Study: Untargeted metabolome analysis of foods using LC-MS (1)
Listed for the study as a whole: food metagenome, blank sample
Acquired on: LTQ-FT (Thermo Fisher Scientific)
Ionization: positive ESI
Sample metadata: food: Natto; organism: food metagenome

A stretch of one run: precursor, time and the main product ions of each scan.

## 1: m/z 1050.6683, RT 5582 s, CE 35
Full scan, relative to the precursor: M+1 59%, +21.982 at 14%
Peak m/z;INTENSITY
423.220;6
441.430;11
442.214;4
459.200;4
479.534;4
508.230;5
552.003;6
554.326;19
572.486;4
592.333;9
593.365;14
611.339;7
667.506;11
668.623;8
673.798;6
678.343;4
685.499;89
686.415;82
691.393;16
692.404;19
788.460;4
804.354;4
806.399;5
822.630;6
874.648;4
891.446;9
892.548;14
893.619;4
902.471;5
919.448;26
920.407;18
1015.069;7
1015.772;4
1032.403;46
1033.515;100
1034.192;6

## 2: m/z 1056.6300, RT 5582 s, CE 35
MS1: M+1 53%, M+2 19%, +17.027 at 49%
Peak m/z;INTENSITY
360.292;4
475.177;7
485.373;4
524.465;5
570.662;6
582.534;4
588.348;8
637.632;5
655.590;9
679.320;6
687.500;4
695.715;6
697.323;12
701.564;14
705.489;8
715.540;12
719.445;88
766.351;4
794.346;11
812.462;9
828.503;5
861.290;5
880.424;5
895.448;5
897.430;12
905.981;4
907.582;4
925.534;34
941.501;5
943.497;22
974.073;4
992.624;36
1011.805;7
1020.633;5
1028.744;10
1038.593;100

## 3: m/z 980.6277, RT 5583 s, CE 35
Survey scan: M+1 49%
Peak m/z;INTENSITY
395.261;3
428.342;3
441.288;7
445.378;2
522.267;3
536.351;6
540.278;11
541.188;4
554.547;4
555.247;3
621.360;4
622.327;4
639.425;11
640.476;6
655.431;3
667.456;14
668.537;5
685.445;100
686.495;46
719.486;4
736.495;7
752.476;7
753.786;3
821.346;10
822.278;5
831.379;5
832.398;5
849.453;16
850.492;12
867.353;19
868.529;16
944.697;4
952.733;3
953.656;3
962.549;34
963.511;30

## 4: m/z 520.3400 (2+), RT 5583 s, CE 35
Peak m/z;INTENSITY
184.009;16
337.340;1
453.988;1
502.390;100

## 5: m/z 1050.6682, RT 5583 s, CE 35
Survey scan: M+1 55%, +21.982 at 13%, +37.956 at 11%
Peak m/z;INTENSITY
366.212;6
367.381;4
441.206;12
461.205;4
478.902;5
479.554;4
497.171;5
508.105;7
536.322;6
554.358;8
570.503;4
592.323;18
593.428;11
610.352;14
667.475;9
673.345;13
674.294;7
685.398;100
686.408;57
691.244;15
692.342;19
705.488;4
806.384;8
807.317;8
822.465;6
823.452;4
891.567;9
892.575;9
901.390;5
902.447;5
919.437;28
920.485;24
1015.535;7
1023.861;4
1032.550;60
1033.567;51

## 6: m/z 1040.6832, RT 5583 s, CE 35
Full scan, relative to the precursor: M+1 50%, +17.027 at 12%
Peak m/z;INTENSITY
422.997;3
429.963;3
485.482;5
524.099;12
588.299;2
602.449;3
623.028;3
641.290;2
643.504;3
654.127;7
655.197;4
663.088;5
683.221;2
685.937;3
687.584;3
696.863;3
701.566;3
705.071;7
719.437;37
784.665;3
800.579;2
849.960;3
877.797;2
883.279;5
885.537;4
906.745;3
912.062;4
925.287;7
929.642;3
940.824;2
953.494;3
960.634;2
970.584;2
978.679;19
999.673;2
1024.634;100

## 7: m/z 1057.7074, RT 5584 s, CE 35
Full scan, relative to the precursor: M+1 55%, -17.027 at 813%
Peak m/z;INTENSITY
462.235;5
475.276;10
490.345;7
571.274;10
582.760;5
589.285;11
631.406;8
656.613;10
683.427;5
687.311;6
697.402;8
698.444;7
701.655;5
702.581;21
705.460;5
706.496;11
715.524;13
719.335;34
720.396;51
747.430;7
751.212;6
779.596;5
813.470;7
828.716;9
829.709;8
897.483;13
898.468;15
926.543;33
944.584;19
958.494;8
992.975;10
993.695;34
1021.488;25
1028.553;5
1029.819;10
1039.648;100

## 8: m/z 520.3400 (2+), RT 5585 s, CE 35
Peak m/z;INTENSITY
184.043;20
459.181;2
465.207;1
477.197;1
502.440;100
649.320;1
723.164;1

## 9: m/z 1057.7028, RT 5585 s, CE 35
Peak m/z;INTENSITY
408.293;6
413.274;5
475.286;9
599.538;6
605.544;5
698.078;6
706.457;10
709.626;6
714.476;7
715.695;19
719.367;20
720.513;55
730.550;6
775.647;4
787.386;5
811.230;3
827.294;6
829.718;13
844.562;9
870.994;6
892.633;5
898.448;6
908.665;7
925.316;6
926.322;20
943.098;3
944.641;22
957.327;3
958.584;7
975.397;4
992.928;14
993.843;36
1011.739;4
1021.172;5
1039.571;100
1040.195;5

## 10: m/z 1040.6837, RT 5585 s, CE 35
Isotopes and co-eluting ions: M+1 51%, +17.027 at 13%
Peak m/z;INTENSITY
563.917;100
602.267;17
605.418;26
667.721;36
676.742;16
686.555;75
687.912;18
701.479;31
704.487;16
719.310;83
732.422;26
746.585;22
798.795;23
814.486;20
874.581;17
879.278;9
883.561;55
893.243;33
900.858;29
911.106;9
912.011;31
913.436;34
929.644;28
978.485;18
979.637;22
996.718;75
1006.687;27
1014.537;38
1024.518;72

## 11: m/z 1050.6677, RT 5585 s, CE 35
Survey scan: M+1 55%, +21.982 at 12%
Peak m/z;INTENSITY
366.322;10
423.278;6
440.342;7
441.180;7
480.212;6
493.278;4
508.077;5
537.385;5
554.407;9
555.353;5
575.485;8
592.191;10
593.325;15
594.069;5
667.512;8
668.354;6
674.702;5
685.465;44
686.423;100
687.487;36
691.307;12
692.666;16
693.607;7
705.811;6
760.461;4
808.399;5
875.609;4
892.442;7
893.375;6
903.578;6
920.320;14
921.373;23
937.828;5
1024.198;5
1033.791;19
1034.540;99

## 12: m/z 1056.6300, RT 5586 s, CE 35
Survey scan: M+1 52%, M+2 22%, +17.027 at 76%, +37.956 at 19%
Peak m/z;INTENSITY
428.986;3
475.230;7
503.404;6
522.367;3
542.011;3
570.340;3
580.189;3
588.393;16
641.889;4
676.370;4
679.145;3
683.207;6
697.327;6
701.480;5
705.225;3
713.169;3
719.461;72
794.138;8
812.442;8
828.628;6
841.755;3
891.395;5
897.432;19
907.585;3
925.459;21
943.538;15
956.072;5
957.440;4
974.473;11
975.607;3
992.571;24
1011.591;3
1020.667;8
1028.547;9
1038.506;100
1039.306;4

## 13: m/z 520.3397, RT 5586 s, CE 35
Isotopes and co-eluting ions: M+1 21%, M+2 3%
Peak m/z;INTENSITY
184.095;17
354.252;1
502.418;100
503.181;2

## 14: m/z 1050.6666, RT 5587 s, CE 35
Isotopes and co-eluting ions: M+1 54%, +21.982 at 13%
Peak m/z;INTENSITY
425.251;5
479.202;12
481.418;8
491.497;7
536.483;5
555.141;5
571.488;5
574.351;9
592.277;21
593.511;7
594.354;13
675.543;8
685.463;41
686.510;100
687.563;51
692.324;12
693.179;5
693.780;6
699.552;8
700.409;7
701.523;5
707.428;6
735.159;9
777.388;10
790.406;7
805.203;5
808.525;8
820.497;7
826.241;5
893.295;9
920.922;36
953.265;7
988.309;10
1025.023;6
1033.423;12
1034.520;55

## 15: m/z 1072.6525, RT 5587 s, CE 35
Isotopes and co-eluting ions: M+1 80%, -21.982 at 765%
Peak m/z;INTENSITY
391.379;3
463.272;19
481.465;5
594.478;12
632.350;2
660.409;3
685.580;3
689.530;1
707.507;63
713.492;4
721.580;1
730.720;4
731.729;3
740.758;2
756.645;19
828.574;100
829.576;3
845.981;2
846.678;4
862.681;1
904.740;3
929.779;2
941.695;5
943.408;1
959.576;42
960.832;2
973.784;2
974.733;4
984.829;3
1000.775;14
1028.833;2
1044.746;10
1054.027;2
1054.744;10

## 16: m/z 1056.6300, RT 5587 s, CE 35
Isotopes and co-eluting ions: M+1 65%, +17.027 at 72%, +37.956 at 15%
Peak m/z;INTENSITY
360.123;3
475.211;9
506.685;3
524.236;4
526.306;3
580.291;3
588.452;9
592.457;4
616.221;4
623.628;4
637.444;10
655.148;3
679.229;4
683.364;4
691.896;3
697.373;6
701.209;12
701.851;4
705.532;7
715.587;12
719.363;51
729.630;8
760.441;7
778.356;7
794.221;5
812.007;5
826.447;4
828.553;14
897.564;11
925.576;16
943.567;9
974.628;8
992.576;19
1020.472;4
1028.539;4
1038.566;100

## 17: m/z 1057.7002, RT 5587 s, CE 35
Peak m/z;INTENSITY
475.566;9
476.196;8
508.250;8
537.562;11
542.406;9
552.766;24
555.620;17
598.220;10
617.525;14
628.162;10
680.499;10
688.418;15
698.776;23
702.456;20
706.201;15
709.005;19
711.449;15
719.642;17
720.614;66
794.432;8
814.112;11
827.387;20
829.628;12
845.625;10
880.422;8
886.394;9
906.172;9
926.536;25
936.299;9
940.896;8
944.414;10
958.804;29
975.589;30
993.708;71
1021.362;10
1039.651;100

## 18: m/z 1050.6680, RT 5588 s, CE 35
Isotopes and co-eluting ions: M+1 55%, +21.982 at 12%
Peak m/z;INTENSITY
442.284;6
479.474;13
480.384;4
483.097;8
536.335;6
537.409;5
555.314;5
586.163;4
593.311;7
594.250;7
611.662;5
647.456;4
674.908;13
685.654;54
686.508;66
687.522;33
691.353;9
692.346;4
693.358;13
740.350;4
789.105;5
805.647;4
808.321;5
824.463;11
892.980;13
893.803;10
919.516;7
921.019;22
921.670;9
939.140;4
939.749;4
988.756;4
1016.563;7
1033.427;25
1034.036;10
1034.643;100

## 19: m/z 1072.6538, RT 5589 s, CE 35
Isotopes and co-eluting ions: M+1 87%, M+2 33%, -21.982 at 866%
Peak m/z;INTENSITY
391.451;4
463.364;14
481.384;2
594.559;10
632.348;3
685.546;3
707.518;46
713.781;2
720.457;1
730.615;3
731.607;4
756.655;15
784.627;2
810.539;2
828.511;100
829.548;3
846.612;6
904.741;4
929.697;2
941.710;1
957.582;1
958.953;2
959.619;33
974.815;3
984.763;1
1000.788;13
1029.077;1
1044.776;9
1054.816;10

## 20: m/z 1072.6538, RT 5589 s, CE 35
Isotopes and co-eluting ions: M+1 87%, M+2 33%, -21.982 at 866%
Peak m/z;INTENSITY
324.890;6
376.397;5
463.298;16
481.727;8
594.819;15
633.369;2
660.413;6
686.589;5
707.552;66
708.558;12
714.928;4
730.648;4
731.778;3
756.516;6
757.637;8
828.572;100
829.617;40
837.667;5
843.223;4
847.150;5
847.882;4
876.060;6
929.698;14
941.620;4
942.481;15
946.857;9
959.710;20
960.925;15
974.700;13
985.695;4
1000.636;3
1002.009;8
1030.229;3
1044.656;2
1045.869;8
1054.882;7

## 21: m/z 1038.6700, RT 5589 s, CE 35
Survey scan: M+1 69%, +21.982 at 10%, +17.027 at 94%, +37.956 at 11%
Peak m/z;INTENSITY
395.343;7
409.363;7
469.371;4
517.570;5
522.460;5
548.485;4
549.208;4
552.299;17
569.692;5
572.339;6
574.390;4
584.562;41
669.209;6
671.391;7
683.322;15
685.543;19
686.728;6
693.632;6
701.414;3
730.761;4
751.715;4
778.738;12
791.392;4
794.441;8
796.463;11
810.399;5
824.601;7
862.647;7
876.701;3
889.453;17
907.508;7
920.404;6
966.804;4
1002.689;13
1016.656;7
1020.554;100

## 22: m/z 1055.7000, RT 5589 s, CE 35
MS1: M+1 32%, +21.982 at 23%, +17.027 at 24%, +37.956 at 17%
Peak m/z;INTENSITY
370.242;48
632.022;13
687.726;100
689.523;49
732.511;24
780.843;15
810.273;16
836.100;29
861.943;17
881.341;41
895.788;57
924.668;19
969.595;22
1011.751;85
1037.973;76
1052.229;23

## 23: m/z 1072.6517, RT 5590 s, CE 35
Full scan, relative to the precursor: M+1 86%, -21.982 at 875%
Peak m/z;INTENSITY
391.436;3
463.311;9
481.570;1
576.463;1
594.576;9
631.602;1
660.451;1
685.587;7
707.619;52
713.693;2
730.506;3
731.571;2
756.663;16
784.610;1
791.572;1
801.389;2
810.530;2
828.551;100
829.557;1
846.695;3
898.541;1
904.650;3
929.833;2
941.728;3
959.742;25
960.719;1
973.508;2
974.775;2
984.745;2
1000.709;11
1026.818;1
1028.102;2
1029.056;1
1044.895;7
1054.728;16

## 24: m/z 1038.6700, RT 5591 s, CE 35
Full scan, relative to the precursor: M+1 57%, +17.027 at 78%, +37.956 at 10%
Peak m/z;INTENSITY
344.181;4
350.159;3
368.237;7
424.325;2
443.491;3
451.866;2
467.272;3
552.284;11
554.435;3
555.186;5
584.453;17
665.291;11
671.510;7
679.429;6
683.512;4
685.506;23
697.255;4
758.624;4
772.197;4
776.596;4
778.125;3
794.608;10
796.502;14
810.821;27
814.549;8
838.497;3
879.615;3
889.067;6
889.857;4
921.391;4
923.728;6
949.313;3
1002.456;10
1010.694;5
1020.073;18
1020.750;100

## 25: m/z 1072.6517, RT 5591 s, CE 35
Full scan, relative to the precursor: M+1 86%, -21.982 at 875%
Peak m/z;INTENSITY
391.417;5
392.466;3
463.333;20
464.422;5
481.369;5
594.412;19
595.607;6
632.517;2
661.462;2
685.557;4
686.611;4
707.575;74
708.542;34
731.602;6
732.696;2
740.550;2
756.705;17
757.698;7
810.475;2
828.596;100
829.567;77
846.864;3
847.763;3
904.557;2
905.620;4
942.734;3
959.632;39
960.706;41
974.865;3
1000.498;9
1001.889;9
1028.986;2
1045.068;6
1045.758;4
1054.659;11
1055.639;8

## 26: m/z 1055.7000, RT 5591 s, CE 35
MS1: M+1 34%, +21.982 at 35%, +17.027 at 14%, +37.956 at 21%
Peak m/z;INTENSITY
475.683;9
484.447;25
586.160;11
590.441;18
630.379;11
631.368;18
665.502;34
707.768;7
786.340;13
805.910;14
811.950;22
862.338;33
884.005;18
908.786;9
921.857;25
946.969;21
1019.848;57
1037.664;100

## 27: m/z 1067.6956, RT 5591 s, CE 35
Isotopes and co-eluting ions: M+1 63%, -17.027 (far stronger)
Peak m/z;INTENSITY
400.285;10
477.860;9
485.227;12
499.954;11
536.273;4
609.397;19
659.808;6
667.279;7
686.403;17
707.352;16
744.622;12
789.777;11
804.612;10
805.537;7
839.760;17
882.075;12
917.463;21
935.446;21
936.755;24
952.645;12
953.671;11
954.803;5
963.807;18
964.751;3
987.563;15
1001.781;9
1008.479;4
1021.444;5
1031.033;5
1031.742;26
1049.568;100
1050.186;3

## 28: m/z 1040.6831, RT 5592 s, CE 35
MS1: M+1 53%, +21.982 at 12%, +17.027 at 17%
Peak m/z;INTENSITY
437.921;9
444.021;29
502.487;12
552.334;20
554.430;26
572.573;8
580.146;12
586.376;33
595.092;30
605.591;19
647.158;12
668.491;27
669.815;11
673.696;16
679.807;8
681.487;8
685.309;98
686.596;26
687.456;13
688.588;15
689.319;28
703.513;56
734.437;27
797.808;7
810.409;45
909.012;26
910.714;8
924.697;38
942.298;26
994.634;14
1003.509;31
1004.890;12
1021.312;7
1022.089;47
1022.815;100
1023.620;36

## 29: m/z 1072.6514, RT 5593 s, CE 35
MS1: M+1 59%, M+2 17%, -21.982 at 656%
Peak m/z;INTENSITY
391.284;4
463.351;19
464.462;4
481.461;7
594.412;16
595.629;5
661.410;3
685.356;6
686.618;4
707.551;67
708.591;23
713.087;2
714.129;3
730.601;4
731.630;7
756.571;17
757.513;5
810.568;3
828.570;100
829.634;73
846.694;6
847.601;3
929.639;4
930.570;3
941.679;3
959.615;43
960.629;21
973.459;3
974.828;5
1000.667;13
1001.688;13
1027.638;2
1044.880;7
1045.720;3
1054.671;11
1055.732;9

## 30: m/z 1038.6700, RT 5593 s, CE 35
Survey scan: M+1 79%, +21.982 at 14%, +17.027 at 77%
Peak m/z;INTENSITY
342.338;8
425.194;10
437.351;8
441.689;20
546.045;8
549.276;9
552.084;19
554.631;7
576.128;5
580.306;20
581.799;8
582.448;12
584.438;100
598.378;23
671.475;49
672.366;27
681.637;15
685.496;44
686.802;7
687.538;13
778.553;21
796.064;7
814.544;18
880.261;8
889.318;6
903.863;7
907.596;18
909.344;9
923.649;22
940.064;6
980.785;32
1006.919;7
1007.951;7
1009.484;7
1020.584;63
1022.153;9

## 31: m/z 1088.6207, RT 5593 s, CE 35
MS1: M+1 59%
Peak m/z;INTENSITY
479.340;14
610.439;6
648.447;3
701.327;1
707.366;6
723.537;34
737.085;1
739.807;2
746.758;5
747.565;3
772.610;9
807.931;2
843.735;13
844.552;100
845.601;5
852.599;2
862.648;3
876.316;3
878.715;2
903.510;2
920.859;4
948.665;2
957.559;2
972.733;1
974.645;2
975.666;24
976.779;2
990.453;5
1000.747;5
1016.784;16
1017.503;4
1060.889;8
1070.670;12

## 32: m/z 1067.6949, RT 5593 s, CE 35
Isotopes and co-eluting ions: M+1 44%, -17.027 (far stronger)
Peak m/z;INTENSITY
354.231;5
364.395;8
382.285;22
417.189;6
496.047;11
581.197;5
598.469;13
601.411;19
649.405;8
668.369;5
686.168;64
686.935;5
693.617;6
696.980;20
721.042;7
743.372;9
806.901;14
820.503;7
838.506;14
840.649;20
867.575;19
869.672;5
936.668;7
953.801;7
995.618;9
1003.515;9
1009.475;41
1022.302;6
1023.595;6
1039.576;10
1044.196;16
1049.551;100

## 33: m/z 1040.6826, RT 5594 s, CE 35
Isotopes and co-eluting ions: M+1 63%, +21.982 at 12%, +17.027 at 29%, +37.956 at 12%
Peak m/z;INTENSITY
344.343;14
353.414;9
429.315;7
503.583;7
585.661;5
637.130;11
654.184;15
671.355;9
683.407;12
686.608;21
688.802;17
703.428;11
717.443;7
754.329;22
776.179;12
816.764;16
853.792;11
951.930;11
974.202;40
996.621;16
1021.799;17
1022.758;100

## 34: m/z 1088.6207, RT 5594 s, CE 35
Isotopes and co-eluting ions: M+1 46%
Peak m/z;INTENSITY
479.353;5
497.577;1
518.309;2
610.390;3
648.113;2
701.696;2
707.491;2
721.612;1
723.494;42
728.337;1
729.493;1
746.523;4
756.720;3
772.601;11
789.680;1
799.918;1
800.694;2
826.265;2
844.589;100
845.466;1
862.583;2
920.674;3
929.678;1
945.562;4
946.651;1
957.491;5
973.674;1
975.629;30
989.788;2
990.709;3
1016.663;10
1042.682;4
1060.753;6
1070.025;3
1070.776;7

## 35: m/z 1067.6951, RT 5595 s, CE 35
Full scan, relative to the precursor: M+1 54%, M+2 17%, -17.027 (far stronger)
Peak m/z;INTENSITY
524.041;44
569.574;59
685.610;38
777.316;58
935.767;81
1031.821;100
1049.682;74

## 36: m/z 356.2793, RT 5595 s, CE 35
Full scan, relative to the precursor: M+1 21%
Peak m/z;INTENSITY
101.995;1
105.952;45
119.887;6
123.088;1
185.084;2
191.162;2
211.249;1
223.795;2
233.200;11
251.241;26
264.211;2
265.214;1
269.143;18
271.089;2
292.258;2
293.195;2
297.249;1
299.249;1
310.351;11
311.925;2
314.111;6
314.799;14
325.215;2
328.269;2
332.825;1
338.229;100
339.289;16

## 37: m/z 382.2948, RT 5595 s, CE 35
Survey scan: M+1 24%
Peak m/z;INTENSITY
119.960;21
186.100;1
245.310;16
263.231;23
279.242;1
284.270;2
300.256;1
318.369;4
336.349;14
346.230;6
364.289;100
365.279;2

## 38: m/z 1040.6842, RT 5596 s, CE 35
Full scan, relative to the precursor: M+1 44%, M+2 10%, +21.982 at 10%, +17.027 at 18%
Peak m/z;INTENSITY
328.117;9
451.012;26
453.301;10
483.308;12
491.192;17
533.951;19
558.472;7
566.479;14
578.187;28
585.724;41
586.428;16
666.371;30
672.573;17
685.583;46
689.018;10
706.202;7
742.041;10
743.604;9
749.304;16
778.723;16
779.517;43
780.729;54
835.527;11
875.791;19
893.755;10
906.856;46
908.446;24
936.785;18
951.685;9
955.871;31
974.068;65
1003.347;17
1004.554;76
1008.722;30
1021.873;100
1022.623;98

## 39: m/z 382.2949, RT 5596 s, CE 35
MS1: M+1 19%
Peak m/z;INTENSITY
119.921;17
161.164;1
175.225;2
203.163;1
245.235;18
263.229;17
272.011;1
288.151;1
318.362;2
333.351;1
336.301;12
337.940;2
346.324;7
364.377;100

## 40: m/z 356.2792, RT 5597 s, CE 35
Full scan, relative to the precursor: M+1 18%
Peak m/z;INTENSITY
105.856;31
119.937;12
137.141;2
153.164;1
171.106;3
199.244;2
213.048;3
225.186;3
233.271;12
239.160;1
255.112;2
268.110;1
269.235;15
272.235;5
289.233;3
297.361;2
299.006;1
307.239;2
310.371;19
314.086;5
314.865;9
325.234;6
332.809;7
338.288;100
339.312;3
346.943;1
